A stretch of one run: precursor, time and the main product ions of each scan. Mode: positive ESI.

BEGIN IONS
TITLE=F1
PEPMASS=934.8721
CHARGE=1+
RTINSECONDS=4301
934.8773 999
918.0081 178
634.6180 173
633.6370 167
650.5641 166
635.6174 117
605.6059 106
649.5671 101
606.6554 100
917.0669 74
604.7029 63
607.5641 60
311.2879 59
619.5907 45
END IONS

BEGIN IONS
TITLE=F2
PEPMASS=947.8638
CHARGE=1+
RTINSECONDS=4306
931.0106 999
605.6483 570
606.6389 493
604.5398 469
929.9608 333
620.6791 332
663.8197 260
632.7040 250
619.7242 235
618.6230 215
675.6042 204
615.7808 203
648.0602 178
648.7884 164
END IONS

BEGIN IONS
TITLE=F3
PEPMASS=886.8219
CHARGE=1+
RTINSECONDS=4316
869.8933 999
537.5557 243
613.6254 171
629.6827 161
869.0216 156
563.5534 156
601.5770 137
603.5532 100
587.5852 99
602.5629 94
627.5542 93
628.6016 77
600.6376 69
630.5846 47
END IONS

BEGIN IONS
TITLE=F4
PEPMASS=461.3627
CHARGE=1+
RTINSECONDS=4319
289.0632 999
303.0539 939
141.0594 725
155.0676 638
307.1252 440
99.0923 342
321.1474 313
85.1125 274
443.4060 213
148.9217 107
113.0521 65
405.2372 56
166.9431 39
444.4217 26
END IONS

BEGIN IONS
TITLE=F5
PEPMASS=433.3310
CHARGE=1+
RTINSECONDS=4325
275.0552 999
289.0503 925
141.0586 638
127.0698 568
320.8918 383
322.9324 270
293.2381 250
307.1432 231
148.9478 200
99.0848 158
415.3759 151
416.2441 65
318.9369 54
345.0816 32
END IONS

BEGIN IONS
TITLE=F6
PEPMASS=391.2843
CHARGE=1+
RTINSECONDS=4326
279.1210 999
148.9548 916
113.0902 336
166.9402 204
261.1032 183
373.2289 92
END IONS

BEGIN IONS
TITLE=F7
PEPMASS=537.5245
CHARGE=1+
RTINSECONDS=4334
520.2073 999
281.1962 574
504.1745 328
519.5372 277
282.0459 178
297.3417 123
141.0727 102
225.1888 101
155.1015 96
169.0930 86
239.2170 80
521.1072 71
477.4624 69
127.1571 48
END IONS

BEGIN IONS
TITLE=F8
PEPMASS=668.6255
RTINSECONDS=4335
370.3233 999
371.3398 663
369.3616 441
650.5522 260
651.5701 159
623.4902 109
605.5240 83
610.5430 53
587.4918 49
311.3632 39
608.3654 32
609.3770 31
633.5938 29
364.3280 27
END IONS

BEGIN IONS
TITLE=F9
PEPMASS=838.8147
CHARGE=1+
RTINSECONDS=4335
565.6079 999
821.8372 691
779.7063 613
537.5419 515
564.6207 478
539.5697 400
538.5455 375
820.9639 342
551.6017 260
563.5819 162
579.6062 155
791.7258 154
778.7013 145
780.6730 138
END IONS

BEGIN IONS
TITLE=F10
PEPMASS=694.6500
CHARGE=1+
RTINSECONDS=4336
676.6713 999
649.4357 851
677.7461 554
631.5282 294
371.4277 178
370.4051 167
369.4441 157
648.5933 126
675.6610 125
659.6472 122
551.6207 119
634.4993 117
686.1883 113
658.8072 107
END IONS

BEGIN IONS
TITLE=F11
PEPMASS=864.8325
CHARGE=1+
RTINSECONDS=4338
563.6157 999
537.6024 609
565.6035 543
591.6667 527
847.9193 513
577.5763 334
564.6235 253
551.6191 166
846.9828 153
590.7092 113
579.5971 97
829.9618 73
589.7749 59
593.7439 54
END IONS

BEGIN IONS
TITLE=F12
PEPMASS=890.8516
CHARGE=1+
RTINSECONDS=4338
563.5918 999
591.6033 631
589.5811 518
873.8805 400
617.6085 206
605.6073 205
606.7153 200
603.6066 199
577.6125 169
590.6312 130
872.7411 97
608.6844 96
845.9554 93
593.6691 78
END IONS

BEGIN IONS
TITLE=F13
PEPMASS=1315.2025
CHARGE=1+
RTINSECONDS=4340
1297.3789 999
1080.9607 386
326.2719 347
1299.2389 269
1287.7009 262
1013.1058 223
1278.2230 213
1085.1184 191
711.3706 184
1127.2125 179
1022.1304 179
342.0599 173
992.9854 173
494.1142 173
END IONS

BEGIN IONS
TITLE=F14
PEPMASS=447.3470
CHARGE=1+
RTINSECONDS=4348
289.0703 999
141.0872 644
307.1518 306
99.0946 152
85.1109 150
149.0152 50
431.0377 21
END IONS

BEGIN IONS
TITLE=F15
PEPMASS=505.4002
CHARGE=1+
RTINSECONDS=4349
487.4799 999
488.3983 295
460.2858 238
445.3652 148
417.1953 121
447.3912 113
469.4880 104
283.1518 95
496.8971 95
459.3684 90
281.0028 89
486.5128 72
429.3076 58
489.1266 57
END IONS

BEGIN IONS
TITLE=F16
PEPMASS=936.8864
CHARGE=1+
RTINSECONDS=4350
635.5991 999
634.6166 647
920.0332 645
636.6637 570
606.6952 553
607.6769 466
637.7084 388
608.6198 283
633.6692 234
919.1276 226
621.6844 214
609.6543 180
605.6875 174
653.6217 147
END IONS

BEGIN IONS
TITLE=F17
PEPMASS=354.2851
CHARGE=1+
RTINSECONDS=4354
103.0448 999
175.0229 768
337.2560 320
END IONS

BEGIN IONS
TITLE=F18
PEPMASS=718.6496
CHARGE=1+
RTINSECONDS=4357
184.0733 999
100.1122 75
165.9216 25
668.8794 23
331.8959 23
703.5156 22
303.0614 22
123.1182 21
END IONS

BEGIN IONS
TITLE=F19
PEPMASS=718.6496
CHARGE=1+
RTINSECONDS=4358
700.6707 999
184.0739 441
701.6238 375
369.3592 219
577.6240 172
658.5621 155
682.7308 132
660.7542 105
656.8832 92
683.7362 91
588.4456 71
673.7218 70
478.3167 69
655.6302 68
END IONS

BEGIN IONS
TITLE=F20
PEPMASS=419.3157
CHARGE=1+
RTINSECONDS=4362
275.1302 999
127.0861 587
293.1367 246
85.1021 179
401.3647 169
148.9622 104
261.1205 88
289.1742 64
141.0787 47
402.2750 45
377.1147 43
363.2346 36
113.1035 32
279.1307 27
END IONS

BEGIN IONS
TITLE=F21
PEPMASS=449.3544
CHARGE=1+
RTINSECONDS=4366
291.1334 999
290.1710 952
141.0373 830
431.3271 752
142.0715 721
289.2445 419
309.1642 361
308.1536 340
85.0602 305
99.1149 289
143.0303 176
100.0818 144
86.0883 143
413.2943 124
END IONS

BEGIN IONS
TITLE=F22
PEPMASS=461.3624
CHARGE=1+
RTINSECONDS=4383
289.0742 999
303.1019 819
141.1229 623
155.0778 474
307.1357 385
321.1909 382
99.0820 266
85.1096 227
443.4195 199
148.9265 88
113.1126 57
83.1012 54
444.2735 37
166.9107 36
END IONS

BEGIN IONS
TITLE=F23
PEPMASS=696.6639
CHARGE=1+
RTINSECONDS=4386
678.6107 999
679.6196 580
311.2916 374
633.5425 341
651.5327 274
615.5549 165
636.6406 157
579.4000 129
640.6979 112
660.5436 100
592.9667 98
549.5886 94
573.6710 93
620.5073 92
END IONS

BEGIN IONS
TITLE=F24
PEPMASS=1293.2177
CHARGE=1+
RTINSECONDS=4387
1275.3878 999
1042.0173 311
1233.3569 242
1257.3940 154
1203.3289 133
1276.5081 117
1237.1814 117
1204.4799 102
1095.9613 87
1230.4092 86
788.2324 84
1134.5001 80
1131.7595 78
1251.4427 78
END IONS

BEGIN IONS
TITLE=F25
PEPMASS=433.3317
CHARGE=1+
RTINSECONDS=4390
275.1456 999
289.1598 979
141.0764 718
127.0657 647
293.1377 369
320.9477 334
307.1782 280
322.9573 266
148.9847 203
415.3699 201
99.1108 175
416.2802 63
321.9466 46
414.4467 40
END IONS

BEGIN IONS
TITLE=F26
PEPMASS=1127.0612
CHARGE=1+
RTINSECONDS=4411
1109.1654 999
1110.0979 692
1067.1931 309
1108.1860 218
1082.3884 208
1092.3052 113
1112.0348 91
1069.2463 85
817.8582 71
915.0160 70
1023.2317 66
1117.6746 63
749.7793 62
956.1024 62
END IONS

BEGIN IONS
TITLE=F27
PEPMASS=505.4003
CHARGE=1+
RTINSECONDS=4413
487.4862 999
488.4024 284
460.3989 210
469.4122 184
445.3713 158
496.9865 136
486.5847 106
459.6836 73
417.3355 72
283.0518 62
431.3320 60
442.1483 59
151.0696 53
406.3369 48
END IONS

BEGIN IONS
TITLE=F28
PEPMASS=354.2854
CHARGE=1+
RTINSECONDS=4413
103.0724 999
175.1013 713
337.2765 313
END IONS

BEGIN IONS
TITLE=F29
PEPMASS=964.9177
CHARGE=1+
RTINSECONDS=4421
691.6625 999
578.5691 811
690.6891 700
665.6731 692
579.5580 656
664.7434 590
663.7730 348
947.8783 344
577.6251 252
606.6318 212
946.9714 181
662.6415 158
689.6904 142
607.6456 112
END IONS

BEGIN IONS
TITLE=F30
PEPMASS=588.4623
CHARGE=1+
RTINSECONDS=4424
570.5261 999
142.1212 430
571.4482 419
528.6136 122
543.5041 111
553.4196 98
514.4631 95
507.5148 91
525.3772 89
530.5519 87
489.3808 73
552.4282 66
267.2242 58
447.4279 58
END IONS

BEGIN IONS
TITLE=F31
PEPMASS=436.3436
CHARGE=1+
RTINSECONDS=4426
391.2614 999
100.1003 275
418.3694 143
419.3073 44
417.4247 37
392.0222 35
322.7716 31
401.2954 21
END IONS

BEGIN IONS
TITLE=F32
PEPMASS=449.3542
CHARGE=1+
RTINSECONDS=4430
290.1338 999
291.1036 899
141.0504 808
142.0376 582
431.3586 572
289.0373 388
309.1472 343
85.0801 282
99.0845 252
308.1406 225
143.0312 152
100.0930 129
307.2111 97
432.2881 84
END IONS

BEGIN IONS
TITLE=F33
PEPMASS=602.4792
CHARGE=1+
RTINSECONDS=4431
584.4183 999
585.4147 319
156.0691 248
539.3420 176
542.5077 132
567.4602 99
142.0470 98
557.3082 87
544.3937 77
521.3707 70
546.5052 68
543.3168 68
528.5009 68
472.3645 66
END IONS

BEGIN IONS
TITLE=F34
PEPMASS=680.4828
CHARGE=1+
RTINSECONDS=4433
662.6051 999
663.6459 358
624.4489 302
661.9565 163
617.6518 76
635.7137 74
623.5173 59
620.5244 58
622.5327 56
644.6750 55
608.5234 53
645.6870 46
606.6335 42
568.4436 39
END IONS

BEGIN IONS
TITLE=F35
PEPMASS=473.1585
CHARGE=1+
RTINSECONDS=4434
195.0361 999
237.0833 386
116.9682 189
417.2196 83
361.1574 74
103.0755 66
100.1123 46
END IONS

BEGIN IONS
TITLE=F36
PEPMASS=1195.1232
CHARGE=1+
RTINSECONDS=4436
1178.2030 999
1177.5493 362
1176.5646 222
749.8699 74
681.7356 64
551.5105 53
341.3994 51
1159.3972 48
613.7075 47
543.5240 47
917.9614 47
1135.6401 47
395.4016 44
339.4108 44
END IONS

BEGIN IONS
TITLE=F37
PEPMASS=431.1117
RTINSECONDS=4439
320.9337 999
237.0739 926
318.9366 478
413.2772 218
343.0524 200
208.9601 109
210.9482 76
371.2739 76
414.3248 69
321.8230 68
319.9311 66
412.3601 60
342.0899 52
341.1338 44
END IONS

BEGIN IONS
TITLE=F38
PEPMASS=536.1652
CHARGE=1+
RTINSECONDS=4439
299.0620 999
281.0514 736
149.0449 594
415.0371 408
344.9763 263
359.0287 146
167.0554 134
100.1123 119
221.0843 113
341.0179 102
223.0636 91
239.0949 70
326.9661 62
225.0429 44
END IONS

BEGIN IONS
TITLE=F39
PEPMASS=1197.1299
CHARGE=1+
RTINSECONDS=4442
1180.2653 999
1179.2600 626
1178.3558 221
1024.1152 76
1160.8301 61
1098.2091 60
327.2414 50
408.3746 44
258.3011 44
1138.4364 42
940.9674 42
825.0048 42
1133.4974 41
532.6013 39
END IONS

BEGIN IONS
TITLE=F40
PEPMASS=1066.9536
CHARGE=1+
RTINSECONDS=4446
1049.0571 999
1049.9863 613
1048.2576 193
1007.1029 147
1030.8215 136
745.7679 120
691.6849 111
457.5429 82
1009.3002 73
1051.1842 65
980.9453 63
746.7286 62
965.0052 62
653.5995 58
END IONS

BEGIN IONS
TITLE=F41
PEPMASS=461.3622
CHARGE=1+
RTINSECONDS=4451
289.0955 999
303.0989 840
141.0898 670
155.0688 528
307.1705 454
99.0988 362
321.1826 325
443.3389 216
148.9970 129
113.1361 66
289.7398 38
387.2150 37
403.3819 33
401.2142 29
END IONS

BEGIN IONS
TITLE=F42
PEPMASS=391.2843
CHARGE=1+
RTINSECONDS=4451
148.9797 999
279.0984 927
113.0980 331
260.9733 209
166.9888 194
373.3392 140
374.3405 28
279.9530 22
END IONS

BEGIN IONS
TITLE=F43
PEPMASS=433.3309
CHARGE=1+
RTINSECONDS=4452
275.0967 999
289.1166 889
141.0702 635
127.0793 567
320.9459 366
85.1088 284
307.1889 260
293.1689 259
322.9433 222
148.9777 179
415.3882 137
99.1049 125
416.2678 65
275.7845 40
END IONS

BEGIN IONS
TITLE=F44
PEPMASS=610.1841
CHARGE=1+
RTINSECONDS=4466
355.0704 999
285.0102 381
221.0846 297
299.0622 237
149.0451 197
281.0516 165
239.0953 146
400.9856 123
415.0371 88
418.9959 73
100.1123 69
344.9771 59
266.9990 48
283.2640 41
END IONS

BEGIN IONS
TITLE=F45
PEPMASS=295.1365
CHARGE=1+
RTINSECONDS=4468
277.1590 999
237.0762 448
259.2475 158
235.1788 148
149.0590 134
249.2040 88
123.1554 76
278.1463 71
159.1490 70
267.2159 67
263.2430 66
221.1504 64
276.2229 62
193.1214 57
END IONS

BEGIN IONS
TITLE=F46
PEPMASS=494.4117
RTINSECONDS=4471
449.3520 999
439.2474 394
476.4206 256
448.3468 200
477.4416 65
458.4555 35
434.4200 23
459.4017 20
431.0434 20
END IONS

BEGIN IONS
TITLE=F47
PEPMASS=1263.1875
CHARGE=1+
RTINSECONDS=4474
1247.3134 999
1246.3344 120
1091.3151 81
1054.9668 68
409.3750 49
1165.1227 44
407.4265 43
682.6565 43
313.3650 42
395.3817 41
598.5692 40
919.0135 39
478.5476 36
1026.9982 35
END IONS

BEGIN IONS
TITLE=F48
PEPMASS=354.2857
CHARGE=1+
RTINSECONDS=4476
103.0468 999
175.0634 708
337.2358 320
336.3571 71
END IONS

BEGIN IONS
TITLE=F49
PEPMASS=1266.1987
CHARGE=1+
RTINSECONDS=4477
1249.3827 999
1248.2457 267
1206.2019 114
1247.5273 79
1093.1798 75
1237.6777 60
921.0608 57
1134.0399 55
533.6085 51
396.3847 49
1250.2382 48
785.1533 38
1230.3667 38
311.3670 37
END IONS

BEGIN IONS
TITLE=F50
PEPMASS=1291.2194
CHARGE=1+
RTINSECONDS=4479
1274.5005 999
1275.6239 259
1273.4891 185
1232.3873 175
1233.3536 138
1256.3868 133
1203.9485 117
935.9648 84
1264.4185 76
1236.4243 76
1272.5980 73
517.3815 70
599.6306 68
1220.3689 68
END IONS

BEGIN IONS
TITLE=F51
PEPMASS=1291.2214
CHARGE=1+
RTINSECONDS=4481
1273.5155 999
1272.7223 203
1230.5577 174
1231.3527 156
1255.4252 154
1245.4601 128
1229.3234 119
1173.5604 104
1191.3069 103
1233.5081 101
1234.4100 97
993.7949 93
879.8680 87
1136.8719 81
END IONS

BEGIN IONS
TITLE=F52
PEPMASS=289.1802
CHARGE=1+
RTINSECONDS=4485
271.1857 999
228.8520 639
106.0643 421
247.1922 208
107.1327 208
243.2042 166
227.1913 146
272.0896 131
231.0840 90
215.1400 85
230.0192 83
205.1388 73
219.1117 72
253.2005 72
END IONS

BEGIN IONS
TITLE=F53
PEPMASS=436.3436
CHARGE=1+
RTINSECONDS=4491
391.2635 999
100.0906 365
418.3534 231
419.3056 61
417.3687 54
324.9602 30
392.1384 28
376.3346 27
400.3406 24
378.3241 22
323.9869 22
323.0714 20
END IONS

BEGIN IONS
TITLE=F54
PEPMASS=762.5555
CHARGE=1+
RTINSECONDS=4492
100.1123 999
184.0733 982
495.2663 255
551.3285 113
125.0000 55
439.2039 48
185.0771 27
607.3941 23
END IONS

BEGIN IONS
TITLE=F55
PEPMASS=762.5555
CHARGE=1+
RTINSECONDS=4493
663.5300 999
183.9845 190
744.7714 106
745.7673 93
607.4453 91
744.0149 57
662.6813 54
717.8201 26
507.1880 24
702.6738 23
727.8185 21
END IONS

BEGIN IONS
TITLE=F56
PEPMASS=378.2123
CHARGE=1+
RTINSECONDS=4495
360.2867 999
361.2188 588
359.3890 240
343.2885 229
333.3123 204
342.3369 172
115.0038 169
99.1146 167
97.0630 166
123.0620 165
157.0185 163
318.2682 157
279.2447 150
315.2441 141
END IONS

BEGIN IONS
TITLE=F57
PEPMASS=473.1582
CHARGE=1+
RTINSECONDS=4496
195.0361 999
237.0833 373
116.9682 196
417.2197 87
103.0755 60
361.1568 58
100.1121 38
END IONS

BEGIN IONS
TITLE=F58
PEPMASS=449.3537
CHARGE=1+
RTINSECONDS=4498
291.1262 999
290.1282 834
141.0564 674
142.0517 620
431.4063 599
289.1974 326
309.1817 297
308.1613 231
99.0999 191
143.0447 156
100.1147 104
307.2120 104
432.3068 95
391.3198 82
END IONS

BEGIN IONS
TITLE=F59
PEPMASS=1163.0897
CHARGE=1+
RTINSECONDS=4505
861.8552 999
889.8926 680
1145.4463 65
917.9982 48
1144.4858 42
1146.3959 25
END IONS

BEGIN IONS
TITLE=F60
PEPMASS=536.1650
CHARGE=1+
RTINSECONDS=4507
299.0621 999
281.0514 731
149.0450 676
344.9767 342
415.0373 184
167.0555 149
359.0287 145
100.1123 121
221.0845 114
326.9659 87
225.0431 81
341.0180 81
223.0635 72
417.8583 66
END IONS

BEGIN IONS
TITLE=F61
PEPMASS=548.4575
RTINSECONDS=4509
530.4777 999
531.4956 390
449.3746 285
305.1744 137
503.3512 116
488.5938 114
418.2688 102
490.4523 101
306.2002 100
474.3163 99
529.5607 89
485.3442 88
431.3601 85
448.4922 84
END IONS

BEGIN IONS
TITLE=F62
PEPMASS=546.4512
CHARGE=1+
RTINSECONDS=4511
447.3578 999
529.4518 234
528.4712 138
527.7932 41
501.4173 24
537.7283 24
END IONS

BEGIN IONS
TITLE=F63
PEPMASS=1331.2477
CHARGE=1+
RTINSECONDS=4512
1315.3755 999
1314.6267 208
1159.2062 69
1313.7971 67
1233.3212 56
409.4477 54
1091.2375 51
353.3473 47
395.4886 46
1272.5663 42
816.9645 41
737.6202 39
577.7084 37
887.0280 34
END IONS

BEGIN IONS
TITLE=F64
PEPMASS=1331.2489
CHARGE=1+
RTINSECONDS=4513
1314.3422 999
1313.4497 99
1312.6055 64
463.4047 54
1164.2000 51
395.4271 49
749.7254 43
1096.1744 42
619.6755 41
557.3512 41
803.9021 40
1232.1487 39
781.8634 39
954.0017 38
END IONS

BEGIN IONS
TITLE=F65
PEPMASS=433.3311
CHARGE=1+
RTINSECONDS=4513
275.1317 999
289.1228 870
141.0923 620
127.0622 590
85.1092 366
320.8883 350
307.2373 274
293.1027 269
322.9282 226
148.9559 190
415.3419 172
99.0855 164
288.2626 75
416.2674 55
END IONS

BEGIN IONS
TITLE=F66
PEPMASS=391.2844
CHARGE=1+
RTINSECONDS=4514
279.1148 999
148.9514 921
113.0656 316
166.9498 219
261.0906 190
373.3874 97
END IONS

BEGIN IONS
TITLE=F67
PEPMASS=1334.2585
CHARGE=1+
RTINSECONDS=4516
1317.3926 999
1316.4297 266
1274.3466 82
714.7385 77
1160.2556 77
825.9955 73
1165.5040 67
666.6984 59
546.4155 54
612.6181 54
1122.4558 49
1278.6409 48
626.6628 45
1057.1697 45
END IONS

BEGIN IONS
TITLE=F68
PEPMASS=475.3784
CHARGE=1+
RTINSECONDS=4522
419.2247 999
457.4409 712
288.9786 312
317.1249 224
307.2212 205
303.1017 177
321.1309 166
141.1042 153
237.0466 128
335.1740 123
155.1333 118
417.2859 117
458.2844 114
238.9998 112
END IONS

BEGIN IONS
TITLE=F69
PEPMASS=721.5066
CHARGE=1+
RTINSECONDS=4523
703.7291 999
702.9849 528
661.5328 520
704.7998 265
676.6637 210
647.6373 110
184.0708 107
689.5835 91
591.3987 81
693.8422 78
640.0373 77
664.6183 74
433.2617 72
551.3937 71
END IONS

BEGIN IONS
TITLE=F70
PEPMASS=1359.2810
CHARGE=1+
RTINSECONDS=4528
1342.5608 999
1324.5707 393
1136.0757 288
1302.7354 234
797.4946 199
1308.5972 180
1301.4834 159
534.0514 158
1343.5073 151
531.1024 150
1188.7686 149
1227.5642 124
1178.9291 119
684.4460 95
END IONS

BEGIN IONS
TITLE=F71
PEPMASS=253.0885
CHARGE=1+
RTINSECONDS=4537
168.9841 999
108.9267 896
132.9630 233
126.9372 159
211.0309 150
100.1123 94
116.9682 80
150.9735 57
109.1013 48
195.0361 47
149.1325 43
123.0804 40
95.0855 36
235.1833 31
END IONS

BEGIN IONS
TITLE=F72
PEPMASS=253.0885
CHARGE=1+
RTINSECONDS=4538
210.9502 999
235.1276 559
193.1153 130
217.1894 116
195.0550 102
207.1139 76
169.0389 72
197.0871 47
123.1565 42
236.1869 35
151.0844 30
179.0710 28
189.1143 27
196.1250 24
END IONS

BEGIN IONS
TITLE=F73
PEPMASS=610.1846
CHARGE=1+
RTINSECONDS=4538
285.0099 999
355.0702 895
221.0843 546
149.0450 463
299.0620 439
281.0514 307
400.9853 279
239.0950 259
100.1123 153
418.9952 151
344.9772 148
266.9993 122
167.0556 101
283.2639 88
END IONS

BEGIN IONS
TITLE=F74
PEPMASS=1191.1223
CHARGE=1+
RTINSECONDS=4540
889.8873 999
917.9037 446
1173.3695 41
1172.4005 40
END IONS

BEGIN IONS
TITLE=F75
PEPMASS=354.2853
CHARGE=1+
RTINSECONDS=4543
103.0611 999
175.0617 684
337.2281 315
END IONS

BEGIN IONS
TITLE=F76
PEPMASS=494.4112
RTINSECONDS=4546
449.3409 999
439.2488 470
476.3591 249
448.4074 199
477.3237 75
458.4298 51
434.3794 28
395.4081 26
436.2982 23
383.1340 22
459.3503 22
435.4239 22
141.0510 21
END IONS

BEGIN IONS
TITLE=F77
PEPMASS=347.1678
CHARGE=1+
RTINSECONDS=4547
329.1843 999
237.0674 264
330.1917 208
305.1392 185
287.2163 170
311.2236 163
301.3061 100
302.1821 89
283.2252 80
289.2317 76
151.1527 74
205.1553 74
219.0890 63
259.2595 63
END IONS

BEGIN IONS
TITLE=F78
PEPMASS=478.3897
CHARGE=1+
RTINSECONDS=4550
433.3847 999
460.4173 168
432.7436 87
461.3941 60
434.2101 30
END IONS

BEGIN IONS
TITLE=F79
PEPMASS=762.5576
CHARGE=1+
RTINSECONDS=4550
100.1123 999
184.0734 593
551.3284 155
607.3909 109
495.2665 72
663.4539 25
185.0770 22
END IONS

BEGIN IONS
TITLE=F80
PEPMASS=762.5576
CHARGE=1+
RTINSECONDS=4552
663.5000 999
744.7648 146
184.0360 145
607.4454 73
745.8068 72
664.2250 61
743.9220 29
702.3522 24
END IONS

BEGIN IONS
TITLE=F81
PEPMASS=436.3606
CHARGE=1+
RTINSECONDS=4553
391.2235 999
100.0628 422
418.3353 158
419.3286 50
324.9091 25
417.4188 25
322.9398 25
378.3071 20
END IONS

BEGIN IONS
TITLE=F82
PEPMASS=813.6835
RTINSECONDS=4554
183.9979 999
795.7238 532
628.6506 95
796.7622 80
755.7369 38
754.6508 37
753.7554 36
778.5282 30
770.4110 20
767.9337 20
777.7878 20
END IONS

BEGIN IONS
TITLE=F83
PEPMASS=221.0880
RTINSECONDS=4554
221.0879 999
118.9839 696
161.0307 467
179.0414 163
104.9682 74
116.9683 57
132.9994 42
102.9525 28
136.9944 17
90.9525 16
END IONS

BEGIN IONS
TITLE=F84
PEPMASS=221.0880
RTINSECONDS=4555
203.1476 999
161.0638 367
163.1564 191
175.0574 135
165.1196 128
179.0532 122
177.1115 117
193.1252 85
151.1404 74
204.1795 72
164.0411 36
125.0293 34
149.1241 33
139.1631 29
END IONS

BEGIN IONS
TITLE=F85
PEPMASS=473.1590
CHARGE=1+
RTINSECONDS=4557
195.0361 999
237.0833 399
116.9682 224
417.2196 95
103.0755 50
100.1125 46
361.1594 45
134.9789 32
109.1015 25
END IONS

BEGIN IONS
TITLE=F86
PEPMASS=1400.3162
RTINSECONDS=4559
1382.5082 999
1383.3136 739
1028.9742 329
1355.2579 296
917.0740 260
1147.1116 201
1190.3229 182
755.8864 174
379.4261 168
1227.1978 145
507.6931 134
613.6562 122
530.6987 122
1068.2662 116
END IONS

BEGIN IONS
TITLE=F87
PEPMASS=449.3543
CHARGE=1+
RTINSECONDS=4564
291.1165 999
290.1447 909
141.0739 841
142.0884 662
431.4618 635
289.0689 441
309.2337 312
308.1725 311
85.1014 291
99.0942 247
143.1015 212
389.3247 161
100.1393 128
307.1889 101
END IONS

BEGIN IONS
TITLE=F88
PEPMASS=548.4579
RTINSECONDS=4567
530.5211 999
449.3373 572
531.4345 556
503.3506 314
448.2507 310
475.3939 209
490.4868 200
513.3187 140
418.2906 126
488.4037 118
305.1520 109
540.1663 93
529.6793 92
306.1622 90
END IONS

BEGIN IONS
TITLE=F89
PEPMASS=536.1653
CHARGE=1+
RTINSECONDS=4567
299.0622 999
281.0516 734
149.0450 705
344.9767 351
167.0556 160
221.0845 141
415.0371 134
100.1124 127
359.0290 117
417.8566 79
341.0184 79
225.0433 79
326.9663 77
223.0638 70
END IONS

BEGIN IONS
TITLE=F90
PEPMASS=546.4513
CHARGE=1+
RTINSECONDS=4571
447.3037 999
529.4294 158
528.4774 69
527.7365 29
END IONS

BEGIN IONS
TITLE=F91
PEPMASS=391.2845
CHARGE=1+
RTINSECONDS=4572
279.1107 999
148.9847 961
113.0802 318
261.0112 225
167.0083 224
373.3447 101
374.2140 26
END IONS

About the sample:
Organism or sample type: Mus musculus
Acquired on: LTQ Orbitrap Velos Pro
This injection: treatment: mock inoculation (PBS); time: 7 days; method: lipidomics LC-MS/MS positive mode, LTQ Orbitrap Velos Pro; material: lung
Study: Mouse lung lipidomics response to a wild type infectious clone of H7N9 Influenza virus and mutants
Tags: omics, lipidomics, H7N9
MassIVE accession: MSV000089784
